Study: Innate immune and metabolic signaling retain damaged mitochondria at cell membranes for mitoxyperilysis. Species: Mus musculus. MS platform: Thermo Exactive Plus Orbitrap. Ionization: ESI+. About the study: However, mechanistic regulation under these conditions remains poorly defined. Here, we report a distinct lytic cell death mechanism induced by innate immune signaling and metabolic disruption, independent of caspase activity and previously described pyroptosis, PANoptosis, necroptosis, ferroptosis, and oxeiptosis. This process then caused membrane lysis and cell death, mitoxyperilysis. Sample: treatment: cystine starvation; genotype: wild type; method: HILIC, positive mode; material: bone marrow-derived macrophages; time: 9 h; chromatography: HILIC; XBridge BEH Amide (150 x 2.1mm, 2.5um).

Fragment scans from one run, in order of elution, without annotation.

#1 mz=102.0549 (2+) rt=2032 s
"mz","Abundance"
"56.050","100"
"57.070","14"
"58.065","3"
"58.074","16"
"60.045","16"
"60.081","14"
"74.060","7"
"84.044","28"
"84.081","5"
"102.055","20"

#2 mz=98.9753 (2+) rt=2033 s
"mz","Abundance"
"56.965","100"
"98.975","58"
"116.986","41"

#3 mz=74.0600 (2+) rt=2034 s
"mz","Abundance"
"56.050","12"
"57.034","28"
"74.060","100"

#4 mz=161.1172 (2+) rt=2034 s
"mz","Abundance"
"87.044","23"
"101.008","19"
"105.070","5"
"119.019","100"
"119.086","6"
"119.968","5"
"133.065","17"
"137.030","36"
"143.035","8"
"179.040","8"

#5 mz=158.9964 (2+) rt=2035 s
"mz","Abundance"
"56.965","11"
"72.044","14"
"98.975","100"
"99.979","8"
"114.055","6"
"116.986","82"
"117.989","6"
"131.086","8"
"134.996","41"
"153.967","5"

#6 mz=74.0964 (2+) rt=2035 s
"mz","Abundance"
"56.050","4"
"57.034","8"
"74.096","100"

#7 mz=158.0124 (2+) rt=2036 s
"mz","Abundance"
"56.965","6"
"57.935","5"
"98.975","100"
"116.972","58"
"116.986","82"
"131.995","6"
"134.959","6"
"134.996","40"
"152.969","22"
"153.007","5"

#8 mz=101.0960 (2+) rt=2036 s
"mz","Abundance"
"53.003","6"
"55.055","30"
"57.070","100"
"59.049","7"
"59.061","12"
"119.019","12"

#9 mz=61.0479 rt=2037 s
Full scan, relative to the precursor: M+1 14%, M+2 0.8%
"mz","Abundance"
"61.042","18"
"61.048","100"

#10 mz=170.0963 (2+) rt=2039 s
"mz","Abundance"
"59.061","1"
"70.065","2"
"92.049","8"
"93.057","8"
"111.092","13"
"112.076","1"
"145.967","3"
"163.977","4"
"170.096","100"
"181.988","1"

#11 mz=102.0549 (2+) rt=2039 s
"mz","Abundance"
"56.050","100"
"57.070","13"
"58.074","14"
"60.045","15"
"60.081","13"
"74.060","7"
"74.096","4"
"84.044","29"
"84.081","4"
"102.055","21"

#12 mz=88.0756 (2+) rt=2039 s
"mz","Abundance"
"53.039","1"
"60.045","2"
"70.065","31"
"71.049","2"
"71.069","1"
"72.998","3"
"88.076","100"

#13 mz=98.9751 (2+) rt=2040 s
"mz","Abundance"
"56.965","100"
"98.975","59"
"116.986","41"

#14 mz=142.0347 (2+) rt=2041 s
"mz","Abundance"
"60.045","3"
"101.008","21"
"118.035","10"
"119.019","100"
"124.024","8"
"136.046","7"
"137.030","33"
"142.035","78"
"160.046","35"

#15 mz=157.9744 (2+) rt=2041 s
"mz","Abundance"
"56.965","6"
"57.935","4"
"93.956","4"
"98.975","100"
"116.972","59"
"116.986","80"
"131.995","6"
"134.959","6"
"134.996","38"
"152.969","23"

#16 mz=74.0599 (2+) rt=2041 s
"mz","Abundance"
"56.050","13"
"57.034","29"
"74.060","100"

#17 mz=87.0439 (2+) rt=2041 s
"mz","Abundance"
"59.049","15"
"59.061","9"
"69.034","7"
"70.065","100"
"87.044","83"

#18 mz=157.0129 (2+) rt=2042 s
"mz","Abundance"
"55.055","29"
"68.997","39"
"69.070","28"
"97.065","33"
"97.101","31"
"111.008","100"
"132.958","34"
"139.003","50"
"150.969","50"
"151.970","30"

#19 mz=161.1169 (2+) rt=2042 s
"mz","Abundance"
"87.044","19"
"101.008","17"
"105.070","7"
"119.019","100"
"119.086","7"
"119.968","5"
"133.065","15"
"137.030","26"
"143.036","6"
"179.040","8"

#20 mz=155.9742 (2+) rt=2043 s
"mz","Abundance"
"70.958","30"
"72.937","8"
"88.968","11"
"90.948","6"
"111.984","36"
"129.995","10"
"132.958","84"
"150.969","100"
"155.974","8"
"173.985","7"

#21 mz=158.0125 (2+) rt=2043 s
"mz","Abundance"
"56.965","6"
"57.935","4"
"93.956","4"
"98.975","100"
"116.972","60"
"116.986","76"
"131.995","6"
"134.959","7"
"134.997","34"
"152.969","22"

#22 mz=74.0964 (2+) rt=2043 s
"mz","Abundance"
"56.050","4"
"57.034","8"
"74.096","100"

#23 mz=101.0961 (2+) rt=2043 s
"mz","Abundance"
"53.003","6"
"55.055","30"
"57.070","100"
"59.049","6"
"59.061","12"
"60.045","3"
"119.019","11"

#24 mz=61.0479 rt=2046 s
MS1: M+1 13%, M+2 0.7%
"mz","Abundance"
"61.042","17"
"61.048","100"

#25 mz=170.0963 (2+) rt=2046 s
"mz","Abundance"
"68.050","1"
"70.065","2"
"85.945","1"
"92.049","7"
"93.057","8"
"111.092","12"
"145.967","3"
"146.974","1"
"163.977","4"
"170.096","100"

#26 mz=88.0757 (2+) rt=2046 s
"mz","Abundance"
"56.050","1"
"60.045","3"
"70.065","30"
"71.049","2"
"71.068","1"
"72.998","4"
"88.076","100"

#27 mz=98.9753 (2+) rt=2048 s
"mz","Abundance"
"56.965","100"
"98.975","62"
"116.986","40"

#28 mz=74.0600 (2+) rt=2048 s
"mz","Abundance"
"56.050","12"
"57.034","28"
"74.060","100"

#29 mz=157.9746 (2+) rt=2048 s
"mz","Abundance"
"56.965","6"
"57.935","4"
"93.956","4"
"98.975","100"
"116.972","61"
"116.986","80"
"131.995","5"
"134.959","6"
"134.996","38"
"152.969","22"

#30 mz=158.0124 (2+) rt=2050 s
"mz","Abundance"
"56.965","5"
"57.935","5"
"93.956","4"
"98.975","100"
"116.972","59"
"116.986","70"
"131.995","5"
"134.959","7"
"134.996","29"
"152.969","24"

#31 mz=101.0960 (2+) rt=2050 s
"mz","Abundance"
"53.003","5"
"55.055","30"
"57.070","100"
"59.049","6"
"59.061","11"
"119.019","12"

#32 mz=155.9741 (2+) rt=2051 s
"mz","Abundance"
"70.958","30"
"72.937","7"
"88.968","11"
"90.948","6"
"111.984","33"
"129.995","9"
"132.958","76"
"150.969","100"
"155.974","9"
"173.985","7"

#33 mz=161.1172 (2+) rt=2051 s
"mz","Abundance"
"87.044","23"
"101.008","14"
"105.070","7"
"118.968","5"
"119.019","100"
"119.085","7"
"119.967","6"
"133.065","15"
"137.030","32"
"179.040","8"

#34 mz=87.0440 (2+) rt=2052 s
"mz","Abundance"
"59.049","14"
"59.061","8"
"69.034","5"
"70.065","100"
"87.044","75"

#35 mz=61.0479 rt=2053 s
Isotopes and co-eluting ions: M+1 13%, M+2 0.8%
"mz","Abundance"
"61.042","17"
"61.048","100"

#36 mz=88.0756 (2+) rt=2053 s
"mz","Abundance"
"56.050","1"
"60.045","3"
"70.065","31"
"71.049","2"
"71.069","1"
"72.998","3"
"76.515","1"
"88.076","100"

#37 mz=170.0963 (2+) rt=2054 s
"mz","Abundance"
"68.050","1"
"70.065","2"
"91.621","1"
"92.049","7"
"93.057","9"
"110.068","1"
"111.092","16"
"145.967","3"
"163.977","3"
"170.096","100"

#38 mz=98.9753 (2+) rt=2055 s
"mz","Abundance"
"56.965","100"
"98.975","58"
"116.986","43"

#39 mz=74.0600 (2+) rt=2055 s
"mz","Abundance"
"56.050","14"
"57.034","27"
"74.060","100"

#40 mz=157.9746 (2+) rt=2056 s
"mz","Abundance"
"56.965","6"
"57.935","4"
"98.975","100"
"116.972","56"
"116.986","77"
"131.995","6"
"134.959","7"
"134.996","38"
"152.969","22"
"153.007","4"

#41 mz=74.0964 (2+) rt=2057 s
"mz","Abundance"
"56.050","3"
"57.034","8"
"74.096","100"

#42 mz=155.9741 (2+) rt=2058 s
"mz","Abundance"
"70.958","28"
"72.937","6"
"88.968","11"
"90.948","5"
"111.984","34"
"129.995","10"
"132.958","86"
"150.969","100"
"155.974","8"
"173.985","6"

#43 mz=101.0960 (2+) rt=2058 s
"mz","Abundance"
"53.003","6"
"55.055","30"
"56.050","3"
"57.070","100"
"59.049","7"
"59.061","13"
"119.019","11"

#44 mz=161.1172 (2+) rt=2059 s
"mz","Abundance"
"87.044","17"
"101.008","16"
"105.070","7"
"119.019","100"
"119.086","8"
"119.968","5"
"133.065","18"
"137.030","32"
"143.036","5"
"179.040","8"

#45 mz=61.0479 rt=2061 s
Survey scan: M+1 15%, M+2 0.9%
"mz","Abundance"
"61.042","18"
"61.048","100"

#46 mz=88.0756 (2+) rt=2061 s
"mz","Abundance"
"60.045","3"
"70.065","33"
"71.049","2"
"71.069","1"
"72.998","3"
"88.076","100"

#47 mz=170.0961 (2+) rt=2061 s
"mz","Abundance"
"68.050","1"
"70.065","2"
"91.622","1"
"92.049","9"
"93.057","8"
"111.092","12"
"145.967","3"
"163.977","4"
"170.096","100"
"175.972","1"

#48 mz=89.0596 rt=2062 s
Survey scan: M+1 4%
"mz","Abundance"
"56.085","4"
"58.029","6"
"72.044","12"
"72.081","6"
"79.913","5"
"79.946","5"
"89.060","100"

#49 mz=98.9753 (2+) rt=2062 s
"mz","Abundance"
"56.965","100"
"98.975","62"
"116.986","40"

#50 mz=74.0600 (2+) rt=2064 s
"mz","Abundance"
"56.050","15"
"57.034","29"
"74.060","100"

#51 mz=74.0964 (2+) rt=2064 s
"mz","Abundance"
"56.050","2"
"57.034","5"
"74.096","100"

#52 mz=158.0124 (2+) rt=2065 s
"mz","Abundance"
"56.965","5"
"57.935","8"
"93.956","6"
"98.975","100"
"116.972","98"
"116.986","64"
"131.995","9"
"134.959","13"
"134.996","21"
"152.969","36"

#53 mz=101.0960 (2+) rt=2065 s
"mz","Abundance"
"53.003","6"
"55.055","29"
"57.070","100"
"59.049","7"
"59.061","11"
"119.019","10"

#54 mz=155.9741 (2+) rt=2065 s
"mz","Abundance"
"70.958","32"
"72.937","9"
"88.968","11"
"90.948","5"
"111.984","37"
"129.995","9"
"132.958","91"
"150.969","100"
"155.974","10"
"173.985","6"

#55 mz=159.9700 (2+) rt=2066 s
"mz","Abundance"
"59.930","7"
"95.951","6"
"118.967","100"
"119.019","6"
"133.991","9"
"136.954","10"
"142.035","14"
"154.965","39"
"172.975","6"
"178.056","6"

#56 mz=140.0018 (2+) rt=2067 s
"mz","Abundance"
"56.965","14"
"98.975","100"
"116.986","81"
"134.997","39"
"153.007","4"

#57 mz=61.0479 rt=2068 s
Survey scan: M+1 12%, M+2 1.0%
"mz","Abundance"
"61.042","17"
"61.048","100"

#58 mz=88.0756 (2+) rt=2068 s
"mz","Abundance"
"56.050","1"
"56.965","1"
"60.045","3"
"70.065","33"
"71.049","2"
"71.069","1"
"72.998","3"
"76.515","1"
"88.076","100"

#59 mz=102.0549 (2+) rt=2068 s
"mz","Abundance"
"56.050","100"
"57.070","17"
"58.065","5"
"58.074","15"
"60.045","18"
"60.081","17"
"74.060","7"
"74.096","7"
"84.044","31"
"102.055","25"

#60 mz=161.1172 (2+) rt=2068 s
"mz","Abundance"
"87.044","30"
"101.008","18"
"118.968","11"
"119.019","100"
"119.086","7"
"119.967","10"
"133.065","16"
"137.030","33"
"143.035","8"
"179.040","8"

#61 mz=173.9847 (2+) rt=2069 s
"mz","Abundance"
"70.958","14"
"90.948","11"
"111.984","40"
"129.995","22"
"131.974","79"
"132.958","79"
"149.985","45"
"150.969","100"
"155.974","43"
"173.985","40"

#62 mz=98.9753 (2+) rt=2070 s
"mz","Abundance"
"56.965","100"
"98.975","58"
"116.986","42"

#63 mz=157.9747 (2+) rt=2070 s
"mz","Abundance"
"56.965","5"
"57.935","7"
"93.956","6"
"98.975","100"
"116.972","97"
"116.986","74"
"131.995","9"
"134.959","10"
"134.997","35"
"152.969","37"

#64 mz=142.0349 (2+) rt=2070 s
"mz","Abundance"
"60.045","4"
"101.008","22"
"118.035","9"
"118.967","4"
"119.019","100"
"124.024","8"
"136.046","6"
"137.030","29"
"142.035","71"
"160.046","30"

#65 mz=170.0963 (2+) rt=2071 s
"mz","Abundance"
"70.065","3"
"92.049","9"
"93.057","7"
"103.956","1"
"111.092","13"
"145.967","3"
"146.974","1"
"163.977","5"
"170.096","100"
"181.988","1"

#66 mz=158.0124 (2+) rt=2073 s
"mz","Abundance"
"56.965","5"
"57.935","7"
"93.956","5"
"98.975","100"
"116.972","87"
"116.986","72"
"131.995","7"
"134.959","10"
"134.996","31"
"152.969","33"

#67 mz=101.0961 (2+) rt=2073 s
"mz","Abundance"
"53.003","6"
"55.055","29"
"56.050","3"
"57.070","100"
"59.049","7"
"59.061","12"
"119.019","9"

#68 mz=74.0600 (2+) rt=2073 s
"mz","Abundance"
"56.050","13"
"57.034","27"
"74.060","100"

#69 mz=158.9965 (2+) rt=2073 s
"mz","Abundance"
"56.965","10"
"72.044","15"
"98.975","100"
"99.979","7"
"114.055","6"
"116.986","76"
"117.975","7"
"131.086","6"
"134.997","36"
"153.967","8"

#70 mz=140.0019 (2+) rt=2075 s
"mz","Abundance"
"56.965","14"
"98.975","100"
"116.986","87"
"134.996","44"
"153.007","5"

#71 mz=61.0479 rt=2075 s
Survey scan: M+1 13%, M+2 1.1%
"mz","Abundance"
"61.042","17"
"61.048","100"

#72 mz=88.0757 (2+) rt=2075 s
"mz","Abundance"
"60.045","3"
"70.065","31"
"71.049","2"
"71.069","1"
"72.998","4"
"88.076","100"

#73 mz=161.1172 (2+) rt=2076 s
"mz","Abundance"
"87.044","25"
"101.008","18"
"105.070","6"
"119.019","100"
"119.967","10"
"133.065","17"
"133.101","7"
"137.030","28"
"143.036","7"
"179.040","6"

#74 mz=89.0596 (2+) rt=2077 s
"mz","Abundance"
"58.029","5"
"59.110","3"
"66.046","3"
"67.761","3"
"70.801","2"
"71.069","4"
"72.044","19"
"72.081","5"
"82.478","3"
"89.060","100"

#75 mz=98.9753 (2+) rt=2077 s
"mz","Abundance"
"56.965","100"
"98.975","55"
"116.986","43"

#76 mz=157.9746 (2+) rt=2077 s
"mz","Abundance"
"56.965","6"
"57.935","6"
"93.956","5"
"98.975","100"
"116.972","89"
"116.986","76"
"131.995","8"
"134.959","9"
"134.997","37"
"152.969","35"

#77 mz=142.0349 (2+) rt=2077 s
"mz","Abundance"
"60.045","4"
"101.008","20"
"118.035","9"
"119.019","100"
"124.024","8"
"136.046","7"
"137.030","33"
"142.035","74"
"160.046","28"

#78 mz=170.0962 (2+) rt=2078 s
"mz","Abundance"
"70.065","2"
"91.622","1"
"92.049","9"
"93.057","8"
"111.092","13"
"145.967","2"
"146.974","1"
"163.977","4"
"170.096","100"
"181.988","1"

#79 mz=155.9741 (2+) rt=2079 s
"mz","Abundance"
"70.958","26"
"72.937","6"
"88.968","11"
"90.948","7"
"111.984","33"
"129.995","9"
"132.958","77"
"150.969","100"
"155.974","9"
"173.985","6"

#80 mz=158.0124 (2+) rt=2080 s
"mz","Abundance"
"56.965","5"
"57.935","6"
"93.956","5"
"98.975","100"
"116.972","84"
"116.986","75"
"131.995","7"
"134.959","9"
"134.996","35"
"152.969","32"

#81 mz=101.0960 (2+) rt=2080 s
"mz","Abundance"
"53.003","6"
"55.055","29"
"57.070","100"
"59.049","6"
"59.061","10"
"119.019","9"

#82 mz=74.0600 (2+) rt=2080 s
"mz","Abundance"
"56.050","12"
"57.034","31"
"74.060","100"

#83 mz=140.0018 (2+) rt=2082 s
"mz","Abundance"
"56.965","13"
"98.975","100"
"116.986","82"
"134.997","42"
"153.007","5"

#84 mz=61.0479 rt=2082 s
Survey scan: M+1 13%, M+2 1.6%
"mz","Abundance"
"61.042","17"
"61.048","100"

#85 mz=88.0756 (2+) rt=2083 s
"mz","Abundance"
"56.050","2"
"60.045","3"
"70.065","32"
"71.049","1"
"71.069","2"
"72.998","4"
"88.076","100"

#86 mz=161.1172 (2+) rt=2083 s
"mz","Abundance"
"87.044","27"
"101.008","18"
"105.070","7"
"119.019","100"
"119.086","7"
"133.065","20"
"133.101","8"
"137.030","37"
"143.036","6"
"179.040","7"

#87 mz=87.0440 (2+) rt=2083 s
"mz","Abundance"
"59.049","13"
"59.061","6"
"69.034","7"
"70.065","100"
"87.044","77"

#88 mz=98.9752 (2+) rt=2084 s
"mz","Abundance"
"56.965","100"
"98.975","56"
"116.986","42"

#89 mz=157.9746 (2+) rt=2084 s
"mz","Abundance"
"56.965","6"
"57.935","6"
"93.956","6"
"98.975","100"
"116.972","88"
"116.986","82"
"131.995","7"
"134.959","9"
"134.996","39"
"152.969","32"

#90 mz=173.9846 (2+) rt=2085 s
"mz","Abundance"
"70.958","15"
"90.948","9"
"111.984","37"
"129.995","19"
"131.974","76"
"132.958","73"
"149.985","44"
"150.969","100"
"155.974","41"
"173.985","34"

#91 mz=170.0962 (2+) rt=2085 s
"mz","Abundance"
"59.061","1"
"70.065","2"
"92.049","8"
"93.057","8"
"111.092","13"
"145.967","2"
"163.977","4"
"170.096","100"
"181.988","1"

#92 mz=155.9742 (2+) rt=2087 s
"mz","Abundance"
"70.958","30"
"72.937","8"
"88.968","13"
"90.948","7"
"111.984","37"
"129.995","10"
"132.958","85"
"150.969","100"
"155.974","9"
"173.985","6"

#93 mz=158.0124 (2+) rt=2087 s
"mz","Abundance"
"56.965","6"
"57.935","6"
"93.956","5"
"98.975","100"
"116.972","74"
"116.986","74"
"131.995","6"
"134.959","9"
"134.997","32"
"152.969","29"

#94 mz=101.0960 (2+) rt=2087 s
"mz","Abundance"
"53.003","5"
"55.055","30"
"57.070","100"
"59.049","7"
"59.061","12"
"119.019","9"

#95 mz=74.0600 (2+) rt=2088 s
"mz","Abundance"
"56.050","11"
"57.034","30"
"74.060","100"

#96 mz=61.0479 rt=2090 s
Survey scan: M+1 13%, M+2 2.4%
"mz","Abundance"
"61.042","18"
"61.048","100"

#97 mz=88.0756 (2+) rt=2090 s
"mz","Abundance"
"56.050","1"
"60.045","3"
"70.065","32"
"71.049","2"
"72.998","4"
"76.515","1"
"88.076","100"

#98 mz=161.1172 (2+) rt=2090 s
"mz","Abundance"
"87.044","27"
"101.008","18"
"105.070","7"
"118.967","5"
"119.019","100"
"119.085","7"
"119.967","8"
"133.065","20"
"137.030","31"
"143.035","7"

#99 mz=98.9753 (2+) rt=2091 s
"mz","Abundance"
"56.965","100"
"98.975","59"
"116.986","42"

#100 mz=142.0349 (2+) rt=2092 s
"mz","Abundance"
"60.045","4"
"101.008","23"
"118.035","11"
"118.967","3"
"119.019","100"
"124.024","9"
"136.046","7"
"137.030","28"
"142.035","77"
"160.046","30"

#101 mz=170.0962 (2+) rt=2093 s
"mz","Abundance"
"59.061","1"
"70.065","2"
"92.049","9"
"93.057","8"
"111.092","13"
"145.967","3"
"146.974","1"
"163.977","4"
"170.096","100"
"175.972","1"

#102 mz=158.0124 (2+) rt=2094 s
"mz","Abundance"
"56.965","6"
"57.935","6"
"93.956","5"
"98.975","100"
"116.972","87"
"116.986","74"
"131.995","7"
"134.959","10"
"134.996","36"
"152.969","33"

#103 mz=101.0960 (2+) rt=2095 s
"mz","Abundance"
"53.003","6"
"55.055","29"
"57.070","100"
"59.049","7"
"59.061","12"
"119.019","7"

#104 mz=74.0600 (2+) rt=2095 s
"mz","Abundance"
"56.050","12"
"57.034","29"
"74.060","100"

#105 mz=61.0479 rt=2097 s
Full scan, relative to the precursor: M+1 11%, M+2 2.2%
"mz","Abundance"
"61.042","18"
"61.048","100"

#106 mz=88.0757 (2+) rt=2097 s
"mz","Abundance"
"53.039","1"
"56.050","1"
"56.965","1"
"60.045","3"
"70.065","31"
"71.049","3"
"72.998","4"
"88.076","100"

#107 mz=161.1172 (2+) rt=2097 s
"mz","Abundance"
"87.044","25"
"101.008","18"
"105.070","9"
"118.967","6"
"119.019","100"
"119.967","8"
"133.065","22"
"133.101","7"
"137.030","32"
"179.040","7"

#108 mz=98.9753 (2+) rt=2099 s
"mz","Abundance"
"56.965","100"
"98.975","55"
"116.986","42"

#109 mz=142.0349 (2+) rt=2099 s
"mz","Abundance"
"60.045","4"
"101.008","21"
"118.035","9"
"119.019","100"
"124.024","8"
"136.046","7"
"137.030","29"
"142.035","72"
"160.046","29"

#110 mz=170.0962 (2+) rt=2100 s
"mz","Abundance"
"59.061","1"
"70.065","2"
"92.049","8"
"93.057","8"
"111.092","14"
"145.967","3"
"163.977","3"
"170.096","100"

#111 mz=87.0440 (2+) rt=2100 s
"mz","Abundance"
"59.049","14"
"59.061","8"
"69.034","5"
"70.065","100"
"87.044","66"

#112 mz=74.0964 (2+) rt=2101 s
"mz","Abundance"
"56.050","4"
"57.034","9"
"74.096","100"

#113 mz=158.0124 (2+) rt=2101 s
"mz","Abundance"
"56.965","7"
"57.935","5"
"93.956","6"
"98.975","100"
"116.972","77"
"116.986","83"
"131.995","6"
"134.959","9"
"134.996","41"
"152.969","28"

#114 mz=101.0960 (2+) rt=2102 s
"mz","Abundance"
"53.003","6"
"55.055","28"
"57.070","100"
"59.049","6"
"59.061","11"
"119.019","7"

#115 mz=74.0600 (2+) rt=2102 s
"mz","Abundance"
"56.050","13"
"57.034","29"
"74.060","100"

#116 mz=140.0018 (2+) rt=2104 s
"mz","Abundance"
"56.965","14"
"98.975","100"
"116.986","89"
"134.997","44"
"153.007","5"

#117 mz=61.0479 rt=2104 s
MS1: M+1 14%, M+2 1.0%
"mz","Abundance"
"61.042","17"
"61.048","100"

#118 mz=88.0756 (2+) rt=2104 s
"mz","Abundance"
"60.045","3"
"70.065","31"
"71.049","2"
"71.069","1"
"72.998","4"
"88.076","100"
